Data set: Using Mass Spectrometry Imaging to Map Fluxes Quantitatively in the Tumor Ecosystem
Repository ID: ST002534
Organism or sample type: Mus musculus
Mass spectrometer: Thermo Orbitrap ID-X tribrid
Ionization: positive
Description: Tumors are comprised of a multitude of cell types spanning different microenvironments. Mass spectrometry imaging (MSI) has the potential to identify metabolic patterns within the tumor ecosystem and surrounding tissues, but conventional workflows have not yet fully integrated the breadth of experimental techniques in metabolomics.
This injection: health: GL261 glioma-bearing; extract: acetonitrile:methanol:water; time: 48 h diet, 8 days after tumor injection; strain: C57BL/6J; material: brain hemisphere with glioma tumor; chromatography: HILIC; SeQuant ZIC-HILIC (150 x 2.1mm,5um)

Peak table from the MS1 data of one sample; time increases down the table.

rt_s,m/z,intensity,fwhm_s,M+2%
642,108.068,2.7e3,18,-
642,325.161,2.4e3,10,-
642,159.061,2.1e3,12,-
642,436.847,1.9e3,29,-
642,408.892,1.7e3,22,-
644,92.036,3.8e4,12,-
644,137.060,7.7e3,14,-
644,145.986,4.6e3,43,-
644,190.067,2.7e3,210,-
644,244.190,2.5e3,86,-
646,88.076,4.9e3,10,-
646,258.978,2.3e3,22,-
646,228.196,2.2e3,57,-
646,107.070,1.5e3,27,-
648,81.045,5.3e4,10,-
648,86.060,6.4e3,20,-
648,95.060,5.9e3,14,-
648,170.118,5.6e3,105,-
648,99.066,1.8e3,18,-
650,115.087,1.3e4,23,-
650,139.123,9.6e3,21,-
650,83.060,7.2e3,16,-
650,139.018,5.0e3,35,-
650,132.102,4.8e3,16,-
650,137.046,4.2e3,147,-
650,106.086,2.6e3,63,-
652,92.035,3.2e4,10,-
652,91.054,7.9e3,18,-
652,157.028,5.0e3,37,-
652,154.123,3.7e3,162,-
652,204.088,2.0e3,16,-
652,158.081,1.7e3,14,-
654,81.045,4.7e4,18,-
654,152.071,1.2e4,20,-
654,154.086,7.8e3,12,-
654,86.096,4.4e3,27,-
654,105.954,3.2e3,94,-
654,75.055,2.9e3,43,-
654,592.825,2.5e3,22,-
654,277.128,1.9e3,39,-
654,120.056,1.9e3,16,-
656,123.964,1.0e4,27,-
656,126.055,3.2e3,31,-
656,134.012,3.0e3,98,-
656,128.107,1.4e3,12,-
658,178.975,1.3e4,18,-
658,112.051,1.1e4,25,-
658,110.071,7.8e3,22,-
658,180.102,1.8e3,14,-
660,84.081,2.6e4,6,-
660,147.111,1.9e4,8,-
660,154.086,9.6e3,8,-
660,103.075,7.1e3,35,-
660,72.081,6.1e3,16,-
660,99.055,4.7e3,6,-
660,148.060,4.3e3,67,-
660,173.081,3.6e3,43,-
660,152.057,3.2e3,74,-
660,112.076,3.0e3,229,-
660,259.117,2.2e3,14,-
660,139.086,1.5e3,16,-
662,130.109,8.5e3,8,-
662,521.023,8.4e3,14,-
662,522.987,5.6e3,14,-
662,675.005,5.2e3,16,-
662,544.968,4.1e3,18,-
662,696.986,4.0e3,20,-
662,234.077,3.9e3,14,-
662,543.004,3.1e3,16,-
664,130.086,6.4e4,10,-
664,84.081,3.2e4,10,-
664,137.060,2.4e4,31,-
664,499.041,1.8e4,16,-
664,345.059,6.7e3,14,-
664,323.077,6.4e3,14,-
664,191.103,3.5e3,16,-
664,720.932,3.3e3,18,-
664,120.081,1.7e3,12,-
666,130.085,1.0e4,14,-
666,121.086,1.0e4,14,-
666,114.091,8.3e3,14,-
666,84.080,6.9e3,16,-
666,88.076,6.7e3,12,-
666,132.077,6.4e3,16,-
666,129.102,5.5e3,12,-
666,698.950,4.6e3,16,-
666,199.180,4.5e3,47,-
666,150.055,3.7e3,51,-
666,367.041,3.0e3,12,-
666,136.076,2.4e3,23,-
666,189.123,2.4e3,18,-
666,115.050,1.7e3,14,-
666,184.181,1.5e3,23,-
666,191.077,1.4e3,10,-
668,152.071,1.7e4,29,-
668,105.045,1.1e4,39,-
668,89.060,6.4e3,31,-
668,100.112,5.4e3,14,-
668,191.091,5.3e3,16,-
668,116.143,5.1e3,18,-
668,97.991,4.2e3,63,-
668,90.055,4.1e3,29,-
668,102.055,3.9e3,57,-
668,75.100,3.8e3,16,-
668,125.107,3.7e3,131,-
668,154.061,2.4e3,88,-
668,127.050,2.3e3,47,-
668,160.097,1.9e3,12,-
668,161.096,1.5e3,14,-
669,95.060,7.3e3,31,-
669,103.956,5.2e3,27,-
669,99.055,4.2e3,12,-
669,96.044,4.0e3,22,-
669,128.082,3.2e3,70,-
669,99.067,2.5e3,12,-
669,80.024,2.1e3,22,-
669,152.107,2.0e3,51,-
671,130.109,1.6e4,18,-
671,80.049,1.4e4,31,-
671,131.118,6.6e3,12,-
671,130.966,3.4e3,59,-
671,317.015,2.5e3,122,-
671,140.082,2.2e3,49,-
671,230.125,1.8e3,14,-
671,217.998,1.4e3,16,-
673,114.091,8.1e3,8,-
673,130.050,5.5e3,51,-
673,170.118,4.9e3,27,-
673,123.080,4.6e3,27,-
673,237.937,4.3e3,174,-
673,138.066,3.3e3,53,-
673,74.060,2.6e3,20,-
673,244.190,2.5e3,67,-
673,151.087,2.4e3,53,-
673,629.838,2.4e3,51,-
673,168.069,2.1e3,18,-
673,143.081,1.6e3,22,-
675,212.092,4.7e4,39,-
675,553.846,3.3e3,37,-
675,144.066,3.1e3,147,-
675,202.177,2.4e3,55,-
677,79.041,1.4e4,61,-
677,104.037,1.0e4,41,-
677,93.045,5.1e3,10,-
677,139.095,2.1e3,59,-
677,258.978,2.0e3,16,-
679,178.975,1.2e4,16,-
679,115.087,1.1e4,22,-
679,112.051,1.1e4,8,-
679,156.077,9.1e3,16,-
679,86.060,6.1e3,27,-
679,72.081,5.3e3,8,-
679,202.924,3.9e3,92,-
679,171.149,3.8e3,26,-
679,109.076,3.8e3,39,-
679,476.840,3.6e3,20,-
679,572.849,3.5e3,106,-
679,432.847,2.8e3,59,-
679,204.089,2.7e3,35,-
679,104.107,2.7e3,33,-
679,588.838,2.2e3,18,-
679,146.081,2.1e3,65,-
679,134.071,1.8e3,12,-
679,257.149,1.5e3,14,-
681,123.964,1.3e4,37,-
681,454.858,8.8e3,213,-
681,125.071,5.6e3,12,-
681,188.070,5.5e3,39,-
681,132.077,5.3e3,16,-
681,206.154,4.7e3,39,-
681,191.091,4.3e3,12,-
681,126.066,3.6e3,41,-
681,151.096,3.5e3,18,-
681,115.123,3.2e3,90,-
681,427.378,3.0e3,33,-
681,167.154,2.6e3,39,-
681,178.123,1.8e3,22,-
681,144.102,1.8e3,18,-
681,290.269,1.7e3,10,-
681,90.021,1.7e3,16,-
683,574.827,2.4e4,264,-
683,90.091,1.8e4,114,-
683,130.159,1.5e4,80,-
683,87.044,1.1e4,47,-
683,103.956,5.5e3,10,-
683,116.143,5.4e3,16,-
683,84.044,4.6e3,22,-
683,113.071,4.3e3,12,-
683,126.055,3.8e3,14,-
683,397.993,3.0e3,196,-
683,101.071,3.0e3,47,-
683,112.087,2.7e3,88,-
683,70.065,2.6e3,24,-
683,169.086,2.6e3,16,-
683,794.755,2.3e3,24,-
683,69.033,2.2e3,29,-
683,375.920,2.0e3,20,-
683,202.078,1.3e3,12,-
685,81.045,4.8e4,57,-
685,121.086,1.1e4,28,-
